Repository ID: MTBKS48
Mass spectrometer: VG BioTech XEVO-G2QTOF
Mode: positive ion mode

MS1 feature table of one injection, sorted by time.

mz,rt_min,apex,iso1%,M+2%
350.005,4.21,4.8e2,-,-
326.116,4.21,4.2e2,-,-
201.058,4.21,3.5e2,-,-
130.065,4.22,4.7e2,-,-
392.043,4.22,7.4e2,-,-
219.103,4.22,3.3e2,-,-
649.128,4.22,3.5e2,-,-
342.087,4.22,5.4e2,-,-
193.050,4.22,5.3e2,-,-
395.005,4.22,5.2e2,-,-
682.178,4.23,4.1e2,-,-
192.046,4.23,3.3e2,-,-
527.105,4.23,8.1e2,-,-
369.099,4.23,8.9e2,-,-
325.112,4.23,7.3e2,-,-
1415.236,4.23,7.0e2,61,-
1021.246,4.23,6.3e2,-,-
358.117,4.23,5.4e2,23,-
987.206,4.23,3.4e2,-,-
331.114,4.23,7.4e2,-,-
363.066,4.23,6.1e2,-,-
223.060,4.23,5.1e2,-,-
736.083,4.23,4.8e2,-,-
206.059,4.23,3.7e2,-,-
1415.288,4.23,3.6e2,113,-
679.157,4.23,7.7e2,57,-
192.041,4.23,4.5e2,-,-
514.102,4.23,4.2e2,-,-
665.140,4.23,3.8e2,-,-
1074.167,4.23,3.3e2,-,-
1077.178,4.24,5.2e2,-,-
177.043,4.24,4.7e2,-,-
1021.263,4.24,4.7e2,-,-
734.084,4.24,3.4e2,-,-
363.076,4.24,6.9e2,-,-
731.153,4.24,4.6e2,-,-
885.207,4.24,3.7e2,48,-
129.034,4.24,3.6e2,-,-
174.149,4.24,6.0e2,-,-
226.081,4.24,4.9e2,-,-
